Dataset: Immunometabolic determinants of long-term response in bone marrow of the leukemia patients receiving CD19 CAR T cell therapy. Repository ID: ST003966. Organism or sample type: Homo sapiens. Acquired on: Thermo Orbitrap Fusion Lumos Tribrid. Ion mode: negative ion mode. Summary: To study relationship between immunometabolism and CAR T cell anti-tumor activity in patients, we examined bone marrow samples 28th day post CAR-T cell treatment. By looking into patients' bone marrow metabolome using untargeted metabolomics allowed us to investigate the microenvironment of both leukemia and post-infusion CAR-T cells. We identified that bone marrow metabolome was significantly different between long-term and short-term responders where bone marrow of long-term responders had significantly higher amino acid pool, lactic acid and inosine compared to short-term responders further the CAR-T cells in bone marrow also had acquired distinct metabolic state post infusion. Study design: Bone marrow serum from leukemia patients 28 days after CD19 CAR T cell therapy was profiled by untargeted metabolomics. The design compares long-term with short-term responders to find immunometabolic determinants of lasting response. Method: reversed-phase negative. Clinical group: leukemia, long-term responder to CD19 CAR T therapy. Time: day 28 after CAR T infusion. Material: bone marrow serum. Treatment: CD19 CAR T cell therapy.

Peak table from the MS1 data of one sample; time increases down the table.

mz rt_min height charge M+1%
471.1509 7.07 4.5e5 1 20
236.0928 7.08 2.8e5 - -
245.0932 7.08 2.6e5 - -
310.0505 7.09 9.3e5 - -
272.0539 7.09 3.3e5 - -
158.0612 7.09 1.7e5 - -
703.2290 7.10 1.2e6 1 37
261.1342 7.10 7.4e5 - -
362.1018 7.10 5.0e5 - -
127.0764 7.10 4.5e5 - -
243.1238 7.10 3.0e5 - -
458.1385 7.10 3.0e5 - -
233.9308 7.10 2.8e5 - -
729.7427 7.10 2.7e5 - -
746.7341 7.10 2.4e5 2 120
445.1077 7.10 2.2e5 - -
745.7139 7.10 2.1e5 - -
377.1453 7.10 1.5e5 - -
727.7360 7.11 9.0e5 2 87
734.2191 7.11 8.5e5 2 89
718.7271 7.11 7.7e5 2 82
130.9926 7.11 6.5e5 - -
153.0193 7.11 5.2e5 - -
738.7275 7.11 4.4e5 2 55
726.7376 7.11 4.2e5 2 94
1416.5314 7.11 2.5e5 1 57
722.2305 7.11 2.2e5 2 82
749.7208 7.11 2.2e5 - -
737.7354 7.11 2.1e5 - -
718.2344 7.11 2.1e5 - -
229.1082 7.11 2.0e5 - -
741.2162 7.11 1.7e5 - -
178.2964 7.12 2.7e5 - -
289.1657 7.12 1.9e5 - -
359.1248 7.12 3.4e5 - -
197.0819 7.12 2.7e5 - -
403.0584 7.12 1.8e5 - -
246.0749 7.13 2.0e5 - -
317.1144 7.14 1.1e6 1 16
1287.6042 7.14 2.6e5 2 142
617.2092 7.14 2.1e5 1 34
279.0178 7.14 2.0e5 - -
730.2396 7.14 1.8e5 - -
485.1666 7.15 9.2e5 - -
239.9031 7.15 5.8e5 - -
719.7476 7.15 4.5e5 - -
699.2700 7.15 4.5e5 - -
728.7325 7.15 4.4e5 2 52
115.9207 7.15 3.4e5 - -
231.1238 7.15 2.2e5 - -
242.9435 7.15 2.2e5 - -
230.9559 7.15 2.0e5 - -
129.9364 7.15 1.9e5 - -
173.9262 7.15 1.7e5 - -
745.7357 7.16 3.0e5 2 101
939.9373 7.16 1.7e5 - -
273.1244 7.18 6.8e5 1 18
255.1139 7.18 6.0e5 1 18
203.0020 7.19 9.3e5 - -
208.9725 7.19 2.8e5 - -
257.1030 7.21 3.1e5 - -
668.6994 7.21 2.5e5 - -
669.6965 7.21 2.5e5 - -
154.9743 7.21 2.2e5 - -
146.9612 7.21 2.0e5 - -
230.9884 7.21 1.6e5 - -
315.0986 7.21 1.5e5 - -
648.2037 7.22 1.2e6 - -
655.1844 7.22 1.1e6 2 83
647.7030 7.22 8.2e5 - -
659.6927 7.22 7.4e5 2 101
151.0708 7.22 7.4e5 - -
662.1821 7.22 7.1e5 2 67
180.9735 7.22 7.1e5 - -
137.3879 7.22 6.7e5 - -
692.1875 7.22 5.9e5 2 61
608.7342 7.22 5.0e5 - -
173.0819 7.22 5.0e5 - -
121.0444 7.22 4.4e5 - -
194.9886 7.22 4.4e5 - -
343.1399 7.22 4.0e5 - -
1274.4301 7.22 4.0e5 1 44
137.4993 7.22 3.7e5 - -
100.9336 7.22 3.1e5 - -
643.6980 7.22 3.0e5 - -
199.0976 7.22 2.8e5 - -
154.4343 7.22 2.6e5 - -
1280.4435 7.22 2.6e5 1 85
281.0252 7.22 2.4e5 - -
254.9898 7.22 2.1e5 - -
643.1953 7.22 1.8e5 - -
321.0190 7.22 1.8e5 - -
682.6962 7.22 1.7e5 2 53
425.2398 7.22 1.7e5 - -
345.0013 7.22 1.7e5 - -
666.6784 7.22 1.7e5 - -
249.0190 7.22 1.6e5 - -
543.2815 7.23 5.8e5 1 32
589.2330 7.23 4.4e5 - -
236.9292 7.23 1.8e5 - -
